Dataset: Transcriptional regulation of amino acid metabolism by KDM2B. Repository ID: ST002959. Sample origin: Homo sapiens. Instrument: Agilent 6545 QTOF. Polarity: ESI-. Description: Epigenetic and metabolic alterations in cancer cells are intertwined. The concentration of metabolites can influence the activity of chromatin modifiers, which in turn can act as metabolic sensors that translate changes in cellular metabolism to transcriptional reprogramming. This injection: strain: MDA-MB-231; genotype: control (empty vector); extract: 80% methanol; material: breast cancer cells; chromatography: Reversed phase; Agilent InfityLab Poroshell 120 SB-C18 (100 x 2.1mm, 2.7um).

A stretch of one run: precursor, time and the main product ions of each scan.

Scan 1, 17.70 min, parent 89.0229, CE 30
#Product m/z|Abund
89.0225|999
72.4283|94
70.8406|287
67.6715|93
64.0290|90

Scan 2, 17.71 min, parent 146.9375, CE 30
#Product m/z|Abund
102.9473|999
87.9238|508
71.9831|482

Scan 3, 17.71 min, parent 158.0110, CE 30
#Product m/z|Abund
158.0108|252
149.0220|28
148.0263|27
144.9987|32
131.8326|16
131.0124|855
130.0154|999
129.0198|103
118.0653|16
114.9878|77
105.0159|21
102.9880|78
92.9947|37
86.9921|45
58.8927|16

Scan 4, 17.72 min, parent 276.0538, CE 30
#Product m/z|Abund
276.0549|95
259.0391|24
258.0451|86
257.0452|27
244.0292|50
243.0309|17
234.1879|20
233.0426|145
232.0473|279
231.0518|63
218.0311|21
192.9895|53
145.0284|440
144.0314|344
143.0343|30
131.0123|999
130.0167|679
129.0199|63

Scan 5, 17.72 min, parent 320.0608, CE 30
#Product m/z|Abund
303.0489|196
302.0508|860
301.0523|343
289.0334|157
288.0340|332
287.0397|156
278.9843|114
277.0497|134
276.0551|215
260.9958|128
214.9913|166
189.0360|558
188.0393|513
175.0194|889
174.0241|999
145.0285|140
131.0123|328
130.0153|271

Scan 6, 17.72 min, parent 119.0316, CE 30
#Product m/z|Abund
110.6269|993
94.2006|945
71.5684|867
58.8451|898
54.2859|999
50.9695|774

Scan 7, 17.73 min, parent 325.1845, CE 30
#Product m/z|Abund
325.1831|999
183.0114|8

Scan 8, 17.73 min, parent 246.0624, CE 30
#Product m/z|Abund
246.0632|999
226.9951|56
224.9940|47
218.0309|117
217.0360|47
206.9875|45
204.9892|120
201.0220|211
200.0249|47
180.9877|110
176.9972|64
173.0274|207
172.0297|43
130.9910|41
115.0191|42
101.0210|72
87.0052|65
86.0085|43

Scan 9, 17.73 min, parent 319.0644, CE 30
#Product m/z|Abund
302.0515|589
301.0520|618
298.9919|220
288.0340|236
287.0397|285
278.9887|267
258.9996|230
234.9990|244
214.9940|497
194.9863|179
189.0364|231
188.0392|690
187.0432|251
175.0194|565
174.0244|999
173.0270|280
145.0285|221
130.0167|269

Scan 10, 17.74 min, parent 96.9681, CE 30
#Product m/z|Abund
79.9557|19
78.9575|999
75.9045|16

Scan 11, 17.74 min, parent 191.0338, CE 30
#Product m/z|Abund
170.9855|55
160.8417|45
146.9373|340
146.0276|13
145.0119|13
142.9911|17
131.0123|13
130.0167|26
127.0168|16
111.0074|41
105.0159|18
103.9191|48
102.9473|999
87.9238|53
58.9932|97

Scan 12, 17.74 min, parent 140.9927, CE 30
#Product m/z|Abund
119.6061|392
110.9100|446
93.2743|466
72.4686|466
71.1317|999
53.0253|424
51.4271|409

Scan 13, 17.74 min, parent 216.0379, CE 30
#Product m/z|Abund
216.0385|999
199.0251|45
197.0033|46
194.9863|35
171.0305|511
170.0334|61
152.9960|33
143.0351|172
133.0091|37
131.0123|23
87.0052|54
86.0084|118
85.0125|38

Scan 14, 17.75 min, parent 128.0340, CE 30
#Product m/z|Abund
128.0345|999
73.0035|299
71.9269|530
58.6248|262
57.4969|277

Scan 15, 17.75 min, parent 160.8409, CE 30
#Product m/z|Abund
160.8404|999
146.9610|19
132.9795|78
131.9835|50
131.0123|18
116.9274|59
115.0191|15
105.0159|40
104.0186|17
99.0434|21
87.0052|27
81.9810|13

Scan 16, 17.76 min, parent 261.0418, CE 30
#Product m/z|Abund
261.0398|105
244.0258|84
243.0309|93
242.0354|16
240.9883|13
219.0264|31
218.0311|251
217.0330|161
216.0361|32
131.0123|598
130.0167|999
129.0199|246
128.0235|10

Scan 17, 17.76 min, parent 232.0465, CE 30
#Product m/z|Abund
232.0475|999
215.0332|9
214.0347|15
201.0160|8
190.9916|8
187.8708|16
187.0432|16
144.9225|12
143.9511|8
116.9274|8
115.9192|23
102.9998|10
102.0037|21
101.0212|28
100.0249|13
99.9244|20
87.0052|56
86.0086|21

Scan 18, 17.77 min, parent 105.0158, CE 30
#Product m/z|Abund
95.0378|619
89.2668|822
71.1214|999
67.5518|526
66.6138|695
64.0932|548
54.2189|596
51.4488|635

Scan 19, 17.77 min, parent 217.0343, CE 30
#Product m/z|Abund
217.0330|999
200.0199|29
199.0224|16
197.0033|15
174.0418|17
172.0275|500
171.0304|173
159.8581|8
152.9960|17
144.0315|149
143.0349|54
133.0091|9
131.0123|10
130.0153|8
113.0031|11
87.0051|61
86.0086|52
85.0125|9

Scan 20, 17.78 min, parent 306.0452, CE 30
#Product m/z|Abund
289.0323|231
288.0338|588
287.0391|241
266.9872|147
263.0353|98
262.0382|186
261.0438|78
244.9831|52
244.0294|100
234.1845|106
220.9831|62
217.0330|50
175.0193|999
174.0242|940
173.0267|130
145.0285|83
131.0123|267
130.0167|129

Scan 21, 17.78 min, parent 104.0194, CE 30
#Product m/z|Abund
81.1918|999

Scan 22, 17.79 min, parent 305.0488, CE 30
#Product m/z|Abund
288.0342|379
287.0395|536
286.0413|135
264.9910|150
262.0384|189
261.0438|122
244.9815|131
244.0294|114
234.1867|134
220.9840|139
175.0192|570
174.0243|999
173.0268|347
159.0446|93
154.9916|89
145.0282|226
131.0125|165
130.0168|181

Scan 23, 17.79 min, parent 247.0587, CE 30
#Product m/z|Abund
247.0584|999
226.9919|104
220.0296|103
219.0291|113
218.0315|141
217.0330|91
206.9875|82
202.0174|646
201.0218|434
176.9979|115
174.0222|504
173.0275|311
162.9998|55
130.9910|66
115.0191|55
102.9998|97
102.0037|85
101.0210|77

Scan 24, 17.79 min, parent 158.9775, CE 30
#Product m/z|Abund
149.0238|17
144.9987|14
136.0352|11
131.9835|23
131.0124|999
130.0153|332
115.9881|16
114.9874|114
107.8611|12
105.0159|19
104.0196|13
102.9868|78
92.9939|31
86.9921|28
75.0038|15
68.9943|25

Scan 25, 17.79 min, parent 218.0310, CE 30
#Product m/z|Abund
218.0311|999
201.0160|13
200.0195|19
198.9825|7
175.0369|10
174.0440|9
173.0226|305
172.0275|310
171.0298|30
145.0283|86
144.0316|97
143.0349|10
135.0057|10
130.0153|6
129.0199|5
87.0052|64
86.0084|29

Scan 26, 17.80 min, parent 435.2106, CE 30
#Product m/z|Abund
435.2105|999
326.9871|12
283.8560|13
219.7853|13
169.9072|11
132.8710|13
115.8957|12

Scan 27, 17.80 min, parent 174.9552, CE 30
#Product m/z|Abund
174.9558|158
160.9757|83
154.9914|95
146.9593|999
129.9984|28
118.9651|82
111.0053|32
54.9525|18

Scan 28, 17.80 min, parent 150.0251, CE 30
#Product m/z|Abund
131.0122|269
130.0153|219
105.0159|999
104.0196|474
99.9282|51
92.9276|46
85.0274|55
83.0437|50

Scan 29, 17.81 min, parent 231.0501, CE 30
#Product m/z|Abund
231.0516|999
214.0347|14
210.9993|31
200.0195|14
199.0224|12
190.9916|27
187.8708|29
185.8743|16
182.9879|13
171.0049|12
144.9225|19
116.9274|15
115.9194|30
101.0210|35
100.0249|25
99.9244|39
87.0050|56
86.0085|55

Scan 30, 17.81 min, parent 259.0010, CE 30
#Product m/z|Abund
242.0350|165
241.0380|39
238.9924|46
218.9870|41
217.0326|190
216.0385|279
215.0422|32
198.9825|50
195.0044|92
192.9874|47
174.9972|441
154.9915|232
146.9372|403
131.0123|72
130.0154|766
129.0199|999
128.0234|245
102.9473|113

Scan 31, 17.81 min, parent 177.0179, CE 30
#Product m/z|Abund
177.0173|225
145.0285|87
141.8689|80
134.0276|70
132.0117|376
130.9953|313
113.0006|999
92.9946|940
81.8776|67
75.0247|94
62.9874|70

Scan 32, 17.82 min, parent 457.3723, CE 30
#Product m/z|Abund
457.3710|999
386.3154|74
385.3159|539
376.9810|7
368.3095|17
367.3056|105
332.2706|29
331.2688|245
314.2574|25
313.2578|198
296.2500|7
295.2466|77
189.0956|10
131.0152|16
71.0822|14

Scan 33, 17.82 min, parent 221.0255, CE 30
#Product m/z|Abund
203.0149|52
200.9971|53
191.0141|85
185.8747|443
184.8784|102
177.8445|81
176.0185|76
175.0190|999
174.0237|383
173.0227|50
154.9916|108
145.0287|183
144.0314|74
131.0123|252
130.0153|79
113.0008|72
92.9939|50
89.0036|311

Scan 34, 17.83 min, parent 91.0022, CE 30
#Product m/z|Abund
73.6545|770
65.5313|780
54.4853|999

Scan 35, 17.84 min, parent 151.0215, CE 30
#Product m/z|Abund
145.8587|37
131.0123|226
130.0153|45
105.0158|999
104.0196|151
103.0097|35
71.0208|63

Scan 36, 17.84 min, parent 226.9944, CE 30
#Product m/z|Abund
226.9919|145
207.9484|57
206.9875|162
189.9519|52
186.9991|287
166.9918|89
162.9979|928
158.9761|139
142.9911|999
130.9825|118
114.9875|54
96.9430|48
62.9874|48
50.9226|49

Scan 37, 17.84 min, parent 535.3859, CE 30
#Product m/z|Abund
490.3882|186
489.3802|999
432.8606|41
337.3560|31
262.0065|35
178.9156|32
149.0617|30
122.9747|33
94.9789|171
70.9459|68

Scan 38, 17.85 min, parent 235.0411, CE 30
#Product m/z|Abund
218.0315|452
217.0335|219
214.9944|273
203.0149|71
194.9863|145
189.0363|716
188.0399|314
174.0244|117
170.9858|117
159.0065|145
151.0000|98
145.0285|111
130.9939|104
127.0169|73
103.9191|63
102.9999|999
102.0038|203
89.0034|131

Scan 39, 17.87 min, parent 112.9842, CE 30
#Product m/z|Abund
112.9837|25
102.4133|23
71.2838|52
68.9944|999

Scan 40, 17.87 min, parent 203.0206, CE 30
#Product m/z|Abund
160.0272|17
158.0108|999
157.0152|366
156.0185|13
148.0265|13
130.0167|173
129.0198|77

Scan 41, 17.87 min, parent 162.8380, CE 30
#Product m/z|Abund
162.8380|999
142.9908|89
131.0123|39
130.0167|23
118.9919|170
116.9982|16
92.9939|20
89.0035|78
88.0075|16
61.0087|17
51.0566|14

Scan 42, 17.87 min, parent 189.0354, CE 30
#Product m/z|Abund
169.0076|250
154.8051|118
145.9406|235
144.9424|420
140.9947|149
125.0018|162
101.9503|589
100.9521|901
72.9455|123
58.9933|999
57.9968|336

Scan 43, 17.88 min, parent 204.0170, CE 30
#Product m/z|Abund
204.0164|16
161.0223|19
160.0264|23
159.0084|890
158.0109|999
157.0152|121
131.0123|192
130.0167|189
129.0199|33

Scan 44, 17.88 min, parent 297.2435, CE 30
#Product m/z|Abund
297.2440|999
279.2319|85
276.9884|20
256.9833|33
254.2582|32
253.2537|445
251.2397|11
248.9961|12
225.2215|26
173.0206|16
169.0055|10
162.9978|9
149.9930|10
132.8637|9
112.9837|22
71.0486|38
68.9943|15

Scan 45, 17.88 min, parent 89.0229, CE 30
#Product m/z|Abund
89.0233|999
68.0320|127
57.1176|122

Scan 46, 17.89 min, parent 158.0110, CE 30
#Product m/z|Abund
158.0109|264
149.0238|19
131.0124|999
130.0154|930
129.0199|103
114.9874|115
113.0590|18
102.9869|60
97.0644|17
92.9947|40
86.9921|40
86.0085|20
70.9975|23
68.9943|19

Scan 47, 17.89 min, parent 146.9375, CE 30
#Product m/z|Abund
145.1147|395
102.9473|999
74.0457|379

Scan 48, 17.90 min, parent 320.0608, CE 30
#Product m/z|Abund
303.0489|347
302.0496|765
301.0572|286
298.9919|148
288.0340|320
276.0507|161
260.9958|183
258.0455|192
245.0268|147
232.9858|134
214.9943|259
189.0361|707
188.0396|579
175.0192|999
174.0218|729
173.0270|163
131.0123|379
130.0153|213

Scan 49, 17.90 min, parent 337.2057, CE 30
#Product m/z|Abund
337.2033|999
316.9818|14
296.9962|17
276.9884|11
256.9833|13
252.9901|10
232.9849|29
213.0137|18
208.1676|6
204.9910|7
193.0078|10
146.9373|10
105.0312|5
96.9584|42
84.8759|5

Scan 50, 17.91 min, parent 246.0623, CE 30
#Product m/z|Abund
246.0632|999
226.9919|65
224.9972|62
219.0269|40
218.0311|87
217.0330|64
206.9875|35
204.9884|99
201.0215|248
200.0249|69
180.9882|112
178.9905|34
176.9972|67
173.0274|187
172.0297|41
102.0037|45
101.0210|50
87.0052|41

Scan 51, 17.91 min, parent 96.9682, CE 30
#Product m/z|Abund
79.9564|34
78.9574|999
64.9848|17

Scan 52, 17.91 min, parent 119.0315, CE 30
#Product m/z|Abund
97.7163|332
74.0965|216
71.3701|274
70.3680|999
53.9044|234

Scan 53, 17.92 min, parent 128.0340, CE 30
#Product m/z|Abund
128.0342|999
119.5739|188
116.9010|189
84.1639|209
79.3562|204
71.4348|403
71.1612|188
59.9009|201
52.5947|229

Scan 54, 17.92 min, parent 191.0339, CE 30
#Product m/z|Abund
170.9858|52
160.8398|37
147.9392|13
146.9373|329
145.0285|14
142.9911|19
131.0123|13
130.0164|29
129.0199|15
127.0168|15
111.0074|42
105.0159|16
103.9190|43
102.9473|999
87.9238|41
58.9932|105

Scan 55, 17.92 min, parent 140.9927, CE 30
#Product m/z|Abund
134.0158|772
71.6730|999
60.5588|613

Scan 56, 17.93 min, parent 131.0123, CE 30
#Product m/z|Abund
131.0123|999
100.0040|737
68.3412|660
53.7980|650

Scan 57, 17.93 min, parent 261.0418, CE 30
#Product m/z|Abund
261.0398|107
244.0259|93
243.0310|88
242.0349|20
240.9883|13
219.0268|38
218.0311|260
217.0330|160
216.0362|34
131.0123|623
130.0167|999
129.0199|254
128.0235|11

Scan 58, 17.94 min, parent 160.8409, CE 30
#Product m/z|Abund
160.8404|999
142.9246|40
139.9430|18
132.9797|115
131.9835|48
120.9890|23
116.9274|34
105.0159|56
104.0196|19
99.0434|19
92.9947|22
87.0052|25
72.9520|18

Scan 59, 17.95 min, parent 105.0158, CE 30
#Product m/z|Abund
100.5574|415
71.1225|999
69.0868|454
63.9611|427

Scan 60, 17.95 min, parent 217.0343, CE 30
#Product m/z|Abund
217.0330|999
200.0206|31
199.0224|25
197.0033|16
176.9949|10
174.0418|10
172.0275|545
171.0304|183
152.9960|20
144.0314|165
143.0349|62
133.0091|13
131.0123|7
129.0185|7
113.0031|9
111.0075|9
87.0052|64
86.0084|63

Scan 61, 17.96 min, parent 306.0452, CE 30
#Product m/z|Abund
289.0324|194
288.0334|606
287.0395|218
266.9861|179
263.0353|91
262.0382|197
261.0438|65
245.0268|43
244.0293|158
234.1879|88
226.9951|49
175.0192|999
174.0241|865
173.0269|126
145.0285|84
131.0121|288
130.0169|151
72.1031|44

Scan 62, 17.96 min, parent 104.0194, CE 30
#Product m/z|Abund
86.5467|839
82.7609|796
74.3014|778
72.9473|999
61.8563|709
58.9888|725

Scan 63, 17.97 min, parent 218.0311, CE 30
#Product m/z|Abund
218.0311|999
201.0159|17
200.0195|19
199.0224|7
178.9928|9
175.0391|8
174.0418|10
173.0226|345
172.0275|338
171.0311|28
145.0286|98
144.0315|103
143.0349|11
135.0057|8
132.9902|5
87.0052|71
86.0087|23

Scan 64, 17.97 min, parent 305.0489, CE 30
#Product m/z|Abund
288.0338|431
287.0395|423
286.0413|127
264.9915|182
262.0387|122
261.0406|156
244.9831|115
244.0258|109
243.0309|85
234.1875|142
220.9831|94
175.0191|481
174.0243|999
173.0270|405
145.0281|212
144.0314|124
131.0125|166
130.0155|168

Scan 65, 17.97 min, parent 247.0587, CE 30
#Product m/z|Abund
247.0584|999
226.9919|100
220.0296|87
219.0295|106
218.0313|173
217.0330|81
206.9875|58
202.0175|604
201.0219|347
185.8743|53
176.9972|81
174.0225|494
173.0273|285
130.0153|54
102.9998|77
102.0039|111
101.0210|98
87.0052|70

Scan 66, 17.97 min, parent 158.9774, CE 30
#Product m/z|Abund
149.0238|19
148.0263|11
144.9970|14
131.9835|20
131.0123|999
130.0166|383
117.0030|11
114.9875|100
113.0020|20
105.0159|11
104.0196|14
102.9869|57
97.0644|17
92.9947|18
86.9921|29
75.0038|12
70.9975|20
68.9943|12

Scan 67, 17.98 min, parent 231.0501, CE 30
#Product m/z|Abund
231.0516|999
214.0347|15
213.0403|11
210.9993|35
200.0195|14
199.0224|10
190.9916|31
187.8708|32
186.8734|13
182.9879|10
143.9495|14
115.9194|31
102.0037|12
101.0210|24
100.0249|23
99.9244|29
87.0051|52
86.0086|64

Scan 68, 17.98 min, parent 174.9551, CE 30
#Product m/z|Abund
174.9558|145
171.0791|17
160.9759|118
154.9917|80
146.9594|999
130.0153|26
118.9646|90
111.0053|33
110.8989|14
72.9455|14
66.8937|15

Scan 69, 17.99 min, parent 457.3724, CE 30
#Product m/z|Abund
457.3709|999
386.3143|73
385.3158|622
368.3095|15
367.3058|110
332.2711|28
331.2686|256
314.2582|25
313.2576|217
296.2500|7
295.2471|95
131.0152|15
83.0488|8

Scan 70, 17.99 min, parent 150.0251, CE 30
#Product m/z|Abund
131.0121|247
130.0154|240
122.9514|61
105.0158|999
104.0196|458
78.9987|44
75.9209|50
74.0639|46
65.0619|51

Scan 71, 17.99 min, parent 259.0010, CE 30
#Product m/z|Abund
242.0348|189
241.0380|89
238.9924|93
218.9870|70
217.0323|208
216.0387|292
215.0422|45
199.0011|50
195.0035|154
192.9874|79
174.9976|527
154.9916|370
146.9374|479
131.0123|86
130.0154|781
129.0200|999
128.0238|210
102.9475|156

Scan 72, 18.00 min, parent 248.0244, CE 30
#Product m/z|Abund
228.9902|137
221.0267|107
220.0296|120
219.0298|123
218.0321|132
203.0146|675
202.0198|999
201.0215|205
184.0017|71
175.0191|580
174.0242|896
173.0270|167
131.0123|72
112.9836|126
102.9996|223
102.0037|71
89.0034|72
71.0827|85

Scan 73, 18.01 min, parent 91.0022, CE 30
#Product m/z|Abund
77.2494|330
73.7709|383
70.6313|999
59.5049|350

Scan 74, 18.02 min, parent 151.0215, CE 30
#Product m/z|Abund
131.0125|218
130.0153|71
105.0159|999
104.0196|100
87.0037|44
